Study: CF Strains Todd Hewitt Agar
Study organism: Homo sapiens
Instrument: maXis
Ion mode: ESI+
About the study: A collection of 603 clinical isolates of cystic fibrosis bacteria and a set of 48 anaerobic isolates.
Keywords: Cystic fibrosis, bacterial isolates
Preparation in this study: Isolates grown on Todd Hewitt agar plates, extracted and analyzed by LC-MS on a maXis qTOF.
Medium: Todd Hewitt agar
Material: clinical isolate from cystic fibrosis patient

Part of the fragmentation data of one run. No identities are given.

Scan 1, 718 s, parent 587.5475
215.0900 12
216.9229 17
252.8747 14
297.0256 12
319.0019 11
405.9585 12
418.2626 12
419.2563 23
438.1838 12
450.0351 14
459.3216 12
464.4706 12
474.3130 14
475.3054 11
518.3086 12
563.9449 12
585.5452 20
587.5481 100

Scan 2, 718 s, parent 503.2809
129.9916 14
134.0228 14
162.9923 11
171.0029 13
176.0708 13
184.9797 11
213.0134 19
230.9857 15
289.1202 13
290.2706 12
299.1467 14
373.2681 12
419.2267 11
442.6979 13
457.2798 22
501.3239 14
501.4982 11
503.2800 100

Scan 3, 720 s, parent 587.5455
82.9481 11
139.0791 9
158.9584 13
191.1122 10
217.9234 11
218.9223 9
226.9520 21
265.1937 11
318.9685 9
357.9942 9
408.0020 9
418.2404 9
440.2525 9
474.3115 11
474.3702 10
504.9654 9
530.4284 15
587.5465 100

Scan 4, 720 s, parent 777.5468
131.0334 15
135.1476 16
146.9786 16
158.9612 16
193.0867 14
216.9224 15
242.2838 20
247.0654 14
305.1648 16
309.6820 18
414.7595 16
446.8128 16
490.3403 15
521.3884 21
539.4122 15
717.5213 15
775.5400 51
777.5363 100

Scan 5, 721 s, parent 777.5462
115.1147 16
175.0318 14
176.0685 16
200.9572 13
226.9496 13
258.1712 16
285.0959 23
302.1758 13
323.1509 14
323.8731 15
377.3571 14
404.1611 14
410.9353 14
415.9028 16
707.2507 15
774.6068 18
775.5307 34
777.5461 100

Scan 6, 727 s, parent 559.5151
80.9472 15
90.9789 13
134.9977 11
158.0142 11
158.9635 13
162.0488 15
162.9931 13
167.0843 11
211.9640 13
226.9565 11
252.8678 14
284.8092 11
298.2666 14
338.0015 11
415.9557 12
420.7699 12
478.5456 13
559.5140 100

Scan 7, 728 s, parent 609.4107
147.0558 12
159.1455 14
161.0243 14
185.9021 12
203.1245 14
243.9415 25
393.1741 14
404.9843 13
405.8369 14
406.0451 12
409.8716 12
495.0090 13
511.1177 15
533.3171 14
564.3880 19
606.3927 17
607.0832 14
609.4141 100

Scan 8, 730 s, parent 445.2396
66.0569 17
120.9873 17
128.9556 16
135.0026 12
162.0557 15
175.0312 24
176.0631 31
176.0990 12
198.8741 20
231.0219 13
236.1106 13
250.9751 19
283.1448 15
341.1966 14
341.2480 16
399.2332 36
443.3264 25
445.2354 100

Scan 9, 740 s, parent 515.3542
106.9657 14
135.0029 16
147.1121 16
160.0354 13
175.0364 17
176.0676 22
177.0715 18
184.9989 16
218.9267 15
255.2516 15
257.2684 36
259.1154 14
275.7516 14
282.8311 16
283.2610 22
284.2805 17
513.5021 25
515.3562 100

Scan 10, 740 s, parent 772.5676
150.9488 19
158.9709 20
166.0920 17
203.1359 21
205.1012 17
207.1333 17
218.9178 24
226.9509 39
237.1569 17
243.0402 21
267.1511 18
335.2231 37
363.9311 25
391.2870 31
419.9319 17
527.4965 18
727.4858 18
772.5733 100

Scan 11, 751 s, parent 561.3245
135.0049 12
140.0471 12
158.9637 21
192.0400 13
192.9391 12
216.9293 17
235.0181 13
270.9784 13
277.1786 12
291.8812 13
330.7968 13
337.9652 12
391.1516 12
515.3180 15
558.9653 13
559.3775 81
559.5147 100
561.3236 50

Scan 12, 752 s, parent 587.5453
135.0006 25
158.9577 12
162.0478 11
175.1503 12
216.9279 18
226.9519 19
227.9498 11
256.9063 13
259.1816 12
260.9448 12
272.9747 12
380.2397 14
513.3681 13
518.3527 11
519.2809 14
554.3638 10
585.5220 12
587.5453 100

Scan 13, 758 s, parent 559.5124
88.0483 10
90.9766 18
95.0873 10
135.0596 8
147.0531 7
162.0494 8
164.9935 8
175.0339 9
176.0633 7
176.1007 9
216.9216 11
226.9490 25
231.0750 10
458.2893 10
469.5629 8
515.3184 7
516.3343 9
559.5146 100

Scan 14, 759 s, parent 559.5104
90.9744 19
135.0017 10
158.9609 15
162.0536 10
175.0307 9
181.0785 10
184.8924 19
226.9978 9
245.0998 12
258.1184 11
284.8375 9
379.9814 11
390.9875 11
531.6447 9
556.5809 10
556.9984 9
557.4576 13
559.5117 100

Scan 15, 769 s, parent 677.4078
120.0772 13
149.1416 10
175.1347 15
181.0532 9
201.1484 13
320.1922 9
351.2125 10
356.3875 9
432.1539 10
482.5379 10
495.2758 16
537.3854 23
539.4005 18
563.4018 11
564.3789 9
658.9962 12
675.5405 11
677.4063 100

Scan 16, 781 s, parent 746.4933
86.0956 17
157.0989 17
273.1891 15
371.2319 17
432.0348 19
492.2420 17
495.2695 31
537.3915 16
551.3300 100
552.3287 43
607.3878 52
608.3959 32
609.4146 20
663.4523 87
664.4637 18
685.4360 35
686.4304 20
744.1554 17

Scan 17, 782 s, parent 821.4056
155.1140 9
158.0967 10
158.1367 11
161.1129 9
163.0947 10
248.8723 9
258.0627 10
290.1414 10
336.1949 10
453.0123 10
541.9189 9
591.3860 9
598.3193 10
685.1639 10
685.4319 100
686.4391 57
687.4391 26
688.4304 10

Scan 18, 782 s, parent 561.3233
158.9652 10
175.0319 9
183.0647 10
200.9509 12
216.9147 10
226.8706 9
240.8501 11
260.9416 9
268.9988 10
358.1494 10
411.1894 8
443.9276 12
515.0767 13
515.3328 11
536.3384 10
559.3759 43
559.5049 30
561.3218 100

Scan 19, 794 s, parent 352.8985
90.9777 29
124.0935 19
140.9926 16
148.0903 12
184.8855 16
188.0806 11
216.1472 10
218.9294 12
226.9525 16
230.1388 100
231.1409 23
254.1342 23
290.9830 11
295.1653 15
298.2267 11
314.2662 11
337.8094 11
351.2137 13
